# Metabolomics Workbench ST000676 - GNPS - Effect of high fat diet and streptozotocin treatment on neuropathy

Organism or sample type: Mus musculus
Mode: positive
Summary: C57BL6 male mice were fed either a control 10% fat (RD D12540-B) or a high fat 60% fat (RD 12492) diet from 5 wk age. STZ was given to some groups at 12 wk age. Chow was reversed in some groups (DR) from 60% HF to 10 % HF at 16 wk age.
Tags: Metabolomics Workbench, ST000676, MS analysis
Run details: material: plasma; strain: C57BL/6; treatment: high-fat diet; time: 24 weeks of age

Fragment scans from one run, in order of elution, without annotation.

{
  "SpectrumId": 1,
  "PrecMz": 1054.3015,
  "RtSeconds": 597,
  "mz": [1054.2992, 355.0705, 429.0872, 184.0711, 503.1113, 281.0514, 221.0854, 1037.2705, 341.0193, 185.0749, 295.1023, 207.0330, 577.1096, 369.1260, 415.0286],
  "intensity": [1.000, 0.103, 0.060, 0.051, 0.049, 0.036, 0.022, 0.019, 0.014, 0.011, 0.009, 0.008, 0.008, 0.007, 0.007]
}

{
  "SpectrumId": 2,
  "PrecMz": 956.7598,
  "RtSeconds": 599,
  "mz": [956.7733, 611.5005, 938.8340, 635.5027, 939.7441, 647.5061, 874.6966, 610.5983, 325.2744, 671.5082, 949.7193, 623.5043, 659.5029, 609.4872, 649.5176, 637.5320, 337.2768, 262.2512],
  "intensity": [1.000, 0.115, 0.106, 0.065, 0.037, 0.027, 0.026, 0.020, 0.013, 0.011, 0.011, 0.011, 0.008, 0.008, 0.008, 0.006, 0.006, 0.005]
}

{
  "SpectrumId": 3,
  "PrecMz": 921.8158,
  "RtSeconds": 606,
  "mz": [576.5056, 575.5026, 904.7474, 648.5069, 624.5066, 600.5069, 602.5218, 622.4910, 623.5034, 647.5029, 650.5219, 599.5046, 601.5186, 311.2383, 626.5231, 621.4886, 574.4900, 918.8301, 649.5167, 312.2413, 625.5196, 886.7345, 293.2263, 337.2743, 339.2888, 573.4863, 313.2729, 294.2288],
  "intensity": [1.000, 0.803, 0.642, 0.391, 0.384, 0.307, 0.265, 0.233, 0.189, 0.177, 0.168, 0.165, 0.154, 0.118, 0.116, 0.108, 0.088, 0.087, 0.070, 0.069, 0.065, 0.063, 0.058, 0.058, 0.057, 0.055, 0.052, 0.036]
}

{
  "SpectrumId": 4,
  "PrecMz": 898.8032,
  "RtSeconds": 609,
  "mz": [881.7508, 601.5105, 600.5062, 599.4973, 603.5266, 602.5215, 598.4894, 577.5084, 576.5077, 575.4954, 627.5212, 625.5121, 863.7429, 597.4854, 626.5217, 574.4899, 624.5065, 339.2866, 573.4850, 605.5441, 340.2935, 262.2239, 261.2208, 337.2735, 338.2781, 604.5383, 263.2347, 551.4973],
  "intensity": [1.000, 0.816, 0.593, 0.576, 0.518, 0.490, 0.368, 0.230, 0.221, 0.152, 0.143, 0.129, 0.125, 0.113, 0.098, 0.073, 0.069, 0.044, 0.037, 0.036, 0.034, 0.033, 0.032, 0.031, 0.030, 0.028, 0.027, 0.027]
}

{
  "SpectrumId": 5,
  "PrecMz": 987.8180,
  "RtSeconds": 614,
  "mz": [987.8128, 927.7309, 929.7510, 902.7277, 905.7431, 59.0623, 943.7262, 927.6541, 877.7170, 627.5277],
  "intensity": [1.000, 0.161, 0.107, 0.071, 0.055, 0.033, 0.020, 0.008, 0.006, 0.005]
}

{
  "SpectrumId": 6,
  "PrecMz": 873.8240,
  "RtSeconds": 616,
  "mz": [856.7454, 576.5045, 600.5056, 575.5010, 599.5021, 602.5203, 574.4902, 573.4876, 601.5187, 578.5209, 577.5177, 838.7367, 870.9849, 263.2369, 261.2214, 313.2744, 264.2402, 604.5364, 337.2741, 245.2258, 339.2894, 314.2776, 338.2780, 262.2251, 239.2367, 319.2628, 855.7463, 603.5350],
  "intensity": [1.000, 0.952, 0.839, 0.764, 0.608, 0.608, 0.582, 0.409, 0.364, 0.308, 0.188, 0.163, 0.097, 0.097, 0.052, 0.050, 0.049, 0.049, 0.045, 0.036, 0.033, 0.029, 0.027, 0.026, 0.025, 0.024, 0.022, 0.022]
}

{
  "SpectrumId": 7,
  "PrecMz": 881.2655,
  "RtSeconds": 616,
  "mz": [881.2651, 599.5057, 576.5078, 576.8094, 600.5065, 577.8129, 575.5004, 602.5170, 601.5289, 578.8147, 574.4914, 573.4912, 610.8735, 873.7589, 608.8691, 609.8600, 578.5109, 863.7551, 579.7905, 608.8453, 580.8134, 578.5380, 577.5376, 856.7266, 611.8868, 607.8447, 578.8417, 579.8209],
  "intensity": [1.000, 0.214, 0.149, 0.149, 0.148, 0.139, 0.125, 0.105, 0.098, 0.095, 0.094, 0.085, 0.070, 0.067, 0.062, 0.058, 0.054, 0.045, 0.042, 0.041, 0.037, 0.037, 0.037, 0.032, 0.031, 0.031, 0.030, 0.030]
}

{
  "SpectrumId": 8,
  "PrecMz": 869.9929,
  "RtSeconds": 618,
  "mz": [782.5659, 811.6503, 782.5991, 811.5954, 184.0726, 853.7134, 573.4838, 811.6229, 571.4640, 786.5950, 588.5783, 577.5194, 810.5861, 852.7178, 599.5053, 598.4966, 867.0356, 811.5648, 269.2182, 575.4827, 575.5200],
  "intensity": [1.000, 0.322, 0.263, 0.221, 0.148, 0.148, 0.116, 0.086, 0.072, 0.068, 0.059, 0.058, 0.058, 0.053, 0.045, 0.044, 0.036, 0.035, 0.030, 0.029, 0.029]
}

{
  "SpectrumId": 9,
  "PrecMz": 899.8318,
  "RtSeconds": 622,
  "mz": [578.5209, 882.7625, 577.5181, 626.5219, 600.5062, 576.5067, 602.5214, 599.5030, 625.5182, 575.5031, 604.5374, 601.5189, 603.5342, 287.2364, 864.7498, 339.2891, 313.2734, 628.5364, 896.9132, 269.2257, 340.2927, 288.2403, 203.1787, 314.2769, 598.4895, 552.5009, 270.2294, 627.5302],
  "intensity": [1.000, 0.785, 0.717, 0.595, 0.579, 0.422, 0.400, 0.326, 0.288, 0.256, 0.246, 0.212, 0.126, 0.118, 0.116, 0.101, 0.095, 0.083, 0.076, 0.070, 0.063, 0.063, 0.054, 0.050, 0.046, 0.044, 0.036, 0.035]
}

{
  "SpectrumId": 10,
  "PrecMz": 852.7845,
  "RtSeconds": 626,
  "mz": [852.7805, 578.5092, 579.5173, 577.5085, 553.5054, 552.5013, 554.5074, 580.5266, 551.4921, 817.6644, 581.5315, 555.5139, 576.5003, 576.5214, 835.7310, 550.4992, 801.6174, 787.6102, 550.4838, 575.4960, 607.5599, 694.5656, 835.6676, 817.7253, 801.6526, 297.0756, 549.4797, 765.6178],
  "intensity": [1.000, 0.214, 0.161, 0.143, 0.065, 0.065, 0.060, 0.058, 0.045, 0.038, 0.037, 0.036, 0.028, 0.019, 0.016, 0.013, 0.013, 0.013, 0.010, 0.010, 0.009, 0.008, 0.008, 0.006, 0.006, 0.006, 0.006, 0.006]
}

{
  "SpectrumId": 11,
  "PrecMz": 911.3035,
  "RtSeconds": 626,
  "mz": [911.3082, 607.8524, 608.8597, 606.8456, 609.8672, 610.8705, 611.8766, 612.8855, 613.8957, 605.8420],
  "intensity": [1.000, 0.225, 0.193, 0.171, 0.156, 0.120, 0.085, 0.048, 0.019, 0.012]
}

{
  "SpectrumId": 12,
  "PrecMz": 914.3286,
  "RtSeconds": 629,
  "mz": [914.3262, 610.8727, 609.8662, 611.8784, 612.8851, 613.8914, 608.8613, 614.8912, 911.4107],
  "intensity": [1.000, 0.540, 0.500, 0.447, 0.289, 0.135, 0.067, 0.024, 0.018]
}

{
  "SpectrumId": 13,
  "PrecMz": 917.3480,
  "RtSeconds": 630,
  "mz": [917.3438, 612.8832, 613.8894, 611.8782, 614.8950, 914.4174, 610.8793],
  "intensity": [1.000, 0.935, 0.708, 0.254, 0.187, 0.045, 0.020]
}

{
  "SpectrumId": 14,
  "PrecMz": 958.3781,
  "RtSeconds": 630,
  "mz": [958.3738, 59.0623, 102.1278, 611.8773, 929.7798, 610.8674, 612.8828],
  "intensity": [1.000, 0.044, 0.017, 0.015, 0.009, 0.008, 0.005]
}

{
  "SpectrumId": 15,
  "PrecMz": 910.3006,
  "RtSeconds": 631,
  "mz": [910.3066, 606.8449, 607.8527, 608.8603, 605.8428, 609.8648, 610.8682, 611.8802, 612.8828, 907.3931, 613.8859, 604.8431, 817.5100, 606.9578],
  "intensity": [1.000, 0.160, 0.136, 0.111, 0.107, 0.083, 0.065, 0.047, 0.030, 0.012, 0.009, 0.006, 0.006, 0.005]
}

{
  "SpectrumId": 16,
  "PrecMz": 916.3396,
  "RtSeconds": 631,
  "mz": [916.3419, 611.8798, 612.8868, 613.8928, 610.8744, 614.8973, 913.4196],
  "intensity": [1.000, 0.549, 0.515, 0.253, 0.076, 0.030, 0.013]
}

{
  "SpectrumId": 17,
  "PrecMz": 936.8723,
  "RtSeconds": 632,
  "mz": [918.8657, 632.6367, 614.6276, 264.2683, 591.5362, 611.8760, 615.5267, 919.7695],
  "intensity": [1.000, 0.172, 0.167, 0.091, 0.080, 0.023, 0.022, 0.021]
}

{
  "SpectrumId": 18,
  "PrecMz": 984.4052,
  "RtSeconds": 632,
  "mz": [984.4051, 88.1125, 102.1283, 924.3124, 981.2506],
  "intensity": [1.000, 0.075, 0.045, 0.006, 0.005]
}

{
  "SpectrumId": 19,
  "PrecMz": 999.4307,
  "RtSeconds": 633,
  "mz": [999.4326, 102.1280, 931.7614, 721.5891, 917.7524, 88.1151, 301.1319, 116.1416, 89.1132],
  "intensity": [1.000, 0.134, 0.104, 0.054, 0.021, 0.014, 0.009, 0.009, 0.007]
}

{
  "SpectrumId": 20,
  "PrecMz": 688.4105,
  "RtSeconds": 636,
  "mz": [369.3517, 368.1930, 671.5025, 175.1384, 415.2264, 671.5547, 397.2292, 688.4126, 671.4834],
  "intensity": [1.000, 0.050, 0.045, 0.031, 0.030, 0.025, 0.023, 0.023, 0.023]
}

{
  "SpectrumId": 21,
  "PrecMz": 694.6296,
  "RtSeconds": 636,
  "mz": [371.3580, 579.5345, 694.6301, 372.3610, 370.3541, 373.3646, 369.3517, 677.6102],
  "intensity": [1.000, 0.964, 0.822, 0.733, 0.636, 0.211, 0.157, 0.030]
}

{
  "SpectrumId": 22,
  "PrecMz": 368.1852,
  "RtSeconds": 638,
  "mz": [88.1114, 89.1160, 102.0903, 90.1176, 351.2295, 239.1445, 102.1308],
  "intensity": [1.000, 0.347, 0.079, 0.071, 0.066, 0.024, 0.022]
}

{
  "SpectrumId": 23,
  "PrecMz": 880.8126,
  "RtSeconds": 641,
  "mz": [880.8137, 580.5259, 579.5249, 606.5464, 581.5334, 607.5492, 578.5205, 605.5385, 604.5315, 577.5159, 863.7803, 605.5692, 582.5582, 576.5106, 583.5303, 583.5556, 603.5332, 582.5368],
  "intensity": [1.000, 0.184, 0.142, 0.112, 0.108, 0.091, 0.074, 0.060, 0.029, 0.022, 0.015, 0.011, 0.011, 0.008, 0.007, 0.006, 0.006, 0.005]
}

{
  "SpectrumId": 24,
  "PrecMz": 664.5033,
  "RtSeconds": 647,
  "mz": [369.3513, 629.5287, 552.3368, 608.4063, 647.5431, 551.3356, 647.5714, 367.3351, 647.6606, 147.1163, 161.1315, 647.5221, 608.3843, 495.2552, 607.3881, 647.7152, 496.2835, 149.1301],
  "intensity": [1.000, 0.259, 0.120, 0.061, 0.061, 0.046, 0.045, 0.041, 0.036, 0.036, 0.036, 0.035, 0.035, 0.031, 0.025, 0.023, 0.022, 0.021]
}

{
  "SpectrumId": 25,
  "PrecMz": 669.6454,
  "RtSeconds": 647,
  "mz": [371.3589, 370.3552, 372.3626, 369.3512],
  "intensity": [1.000, 0.812, 0.467, 0.252]
}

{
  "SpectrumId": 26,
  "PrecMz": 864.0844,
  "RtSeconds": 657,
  "mz": [564.5421, 563.5373, 846.7800, 590.5647, 590.5359, 846.8394, 578.5163, 604.5232, 604.5547, 579.5223, 576.5023, 589.5311, 563.5800, 580.5217, 566.5644, 589.5563, 589.5768, 846.8112, 605.5699, 603.5363],
  "intensity": [1.000, 0.511, 0.244, 0.240, 0.134, 0.117, 0.071, 0.068, 0.063, 0.061, 0.051, 0.046, 0.045, 0.041, 0.040, 0.031, 0.031, 0.031, 0.021, 0.021]
}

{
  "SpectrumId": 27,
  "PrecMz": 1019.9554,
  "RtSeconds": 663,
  "mz": [1019.9539, 369.3516, 737.6938, 937.8163, 731.6667, 651.6054],
  "intensity": [1.000, 0.359, 0.031, 0.016, 0.015, 0.014]
}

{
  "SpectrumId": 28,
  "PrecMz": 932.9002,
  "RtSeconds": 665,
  "mz": [633.5821, 603.5355, 631.5670, 605.5508, 659.5986, 577.5192, 915.8349, 635.5965, 929.8846],
  "intensity": [1.000, 0.468, 0.416, 0.415, 0.259, 0.221, 0.076, 0.036, 0.027]
}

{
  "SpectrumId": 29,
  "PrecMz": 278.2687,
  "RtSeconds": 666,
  "mz": [149.0229, 205.0854, 158.0109, 98.9762, 121.0301, 218.0622],
  "intensity": [1.000, 0.162, 0.123, 0.062, 0.053, 0.030]
}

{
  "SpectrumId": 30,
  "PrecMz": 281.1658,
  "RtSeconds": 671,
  "mz": [151.0276, 150.0260, 149.0226, 281.1646, 207.0903, 206.0894, 121.0280, 123.0326, 205.0846, 122.0315],
  "intensity": [1.000, 0.809, 0.541, 0.226, 0.178, 0.069, 0.034, 0.033, 0.033, 0.029]
}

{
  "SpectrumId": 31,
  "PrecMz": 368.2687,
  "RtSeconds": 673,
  "mz": [88.1131, 89.1158, 368.2670, 90.1193, 102.0933, 102.1275, 323.3099],
  "intensity": [1.000, 0.514, 0.503, 0.065, 0.031, 0.030, 0.022]
}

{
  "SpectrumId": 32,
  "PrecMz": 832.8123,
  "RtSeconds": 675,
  "mz": [832.8174, 559.5460, 535.5447, 561.5620, 649.5231, 773.5051, 533.5287, 184.0714, 773.5357, 772.5510, 815.8028, 589.5943, 815.8752, 563.5767, 531.5046, 692.7877, 814.8882, 772.5760, 503.4900, 627.5204, 772.9271, 531.5301, 257.2486],
  "intensity": [1.000, 0.372, 0.362, 0.176, 0.140, 0.100, 0.082, 0.041, 0.041, 0.020, 0.018, 0.016, 0.016, 0.016, 0.013, 0.012, 0.011, 0.011, 0.010, 0.010, 0.010, 0.008, 0.008]
}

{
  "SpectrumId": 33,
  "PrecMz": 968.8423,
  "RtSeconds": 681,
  "mz": [968.8550, 671.5942, 369.3499, 951.8781, 623.5754, 669.6191, 645.6104, 627.5311, 279.1540, 583.4672, 643.5953, 951.7815, 690.6196, 673.6459, 279.2317, 909.0046, 908.9227, 599.4996, 621.6095],
  "intensity": [1.000, 0.147, 0.133, 0.068, 0.059, 0.034, 0.017, 0.013, 0.009, 0.009, 0.008, 0.007, 0.007, 0.006, 0.006, 0.006, 0.006, 0.006, 0.006]
}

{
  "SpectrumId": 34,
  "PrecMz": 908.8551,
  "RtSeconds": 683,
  "mz": [908.8559, 607.5669, 579.5340, 635.6080, 663.6152, 551.5051, 635.5790, 848.8105, 635.6285, 594.5485, 563.5671, 848.7916, 744.4629, 184.0817],
  "intensity": [1.000, 0.354, 0.070, 0.060, 0.058, 0.050, 0.040, 0.021, 0.016, 0.014, 0.014, 0.013, 0.008, 0.008]
}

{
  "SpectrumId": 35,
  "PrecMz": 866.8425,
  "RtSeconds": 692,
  "mz": [579.5333, 593.5838, 565.5570, 849.8269, 551.5041, 621.6240, 806.6020, 808.5844],
  "intensity": [1.000, 0.892, 0.244, 0.111, 0.060, 0.037, 0.032, 0.024]
}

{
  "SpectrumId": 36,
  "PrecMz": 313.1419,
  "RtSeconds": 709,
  "mz": [149.0225, 91.0544, 313.1430, 269.0350, 205.0852, 105.0288, 226.9862, 187.0288, 244.9542, 88.1123, 281.2308, 253.1299, 195.0016, 104.9936, 296.2088, 62.9814, 65.0386, 295.1810, 296.1881, 109.0987, 230.9421, 142.1238, 254.1264, 121.0263, 295.2355, 128.9500, 271.1173, 97.1015],
  "intensity": [1.000, 0.718, 0.613, 0.373, 0.298, 0.224, 0.116, 0.114, 0.055, 0.045, 0.043, 0.041, 0.036, 0.032, 0.031, 0.031, 0.031, 0.030, 0.028, 0.027, 0.026, 0.026, 0.025, 0.024, 0.022, 0.022, 0.021, 0.021]
}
